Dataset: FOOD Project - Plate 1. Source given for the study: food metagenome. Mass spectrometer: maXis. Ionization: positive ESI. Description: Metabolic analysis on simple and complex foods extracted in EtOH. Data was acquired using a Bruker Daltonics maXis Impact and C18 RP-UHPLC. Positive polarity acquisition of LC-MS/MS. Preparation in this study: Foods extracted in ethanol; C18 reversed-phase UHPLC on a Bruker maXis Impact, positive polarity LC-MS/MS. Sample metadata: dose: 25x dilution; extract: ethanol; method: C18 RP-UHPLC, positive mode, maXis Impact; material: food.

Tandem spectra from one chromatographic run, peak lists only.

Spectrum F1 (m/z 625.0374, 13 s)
strong (>30%): 622.0291
medium (5-30%): 540.0059 623.0317
weak (<5%): 477.9888 558.0165

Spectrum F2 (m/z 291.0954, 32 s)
strong (>30%): 127.0380 291.0956
medium (5-30%): 147.0428 173.0118 191.0213 201.0072 205.0501 219.0190 230.1414 258.1324
weak (<5%): 99.0467 111.0458 128.0407 234.9905

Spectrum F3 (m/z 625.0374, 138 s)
strong (>30%): 622.0292
medium (5-30%): 540.0059 623.0319
weak (<5%): 477.9888 558.0163

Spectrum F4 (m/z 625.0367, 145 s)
strong (>30%): 622.0291
medium (5-30%): 540.0062 623.0317
weak (<5%): 477.9893 558.0162

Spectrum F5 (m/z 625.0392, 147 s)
strong (>30%): 622.0292
medium (5-30%): 540.0058 623.0323
weak (<5%): 477.9898 558.0164

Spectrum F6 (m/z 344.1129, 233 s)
strong (>30%): 175.0643 272.0911 273.0967
medium (5-30%): 147.0661 202.0849 228.0677 230.0824 244.0971 245.1056 256.1032 274.1008 302.0962 342.0975 344.1124

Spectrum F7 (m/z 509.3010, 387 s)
strong (>30%): 509.2991
medium (5-30%): 369.1936
weak (<5%): 351.1830 387.2074 491.2748

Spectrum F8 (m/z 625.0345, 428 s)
strong (>30%): 622.0291
medium (5-30%): 540.0063 623.0320
weak (<5%): 477.9894 558.0166

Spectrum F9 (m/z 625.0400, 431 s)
strong (>30%): 622.0291
medium (5-30%): 540.0056 623.0319
weak (<5%): 477.9890 558.0164

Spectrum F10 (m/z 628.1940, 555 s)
strong (>30%): 223.0636 285.0090 299.0604 355.0706 356.0722
medium (5-30%): 167.0561 225.0418 281.0490 301.0605 357.0708 359.0287 371.1018 429.0889 625.0367

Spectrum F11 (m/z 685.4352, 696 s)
strong (>30%): 685.4360
weak (<5%): 496.2744
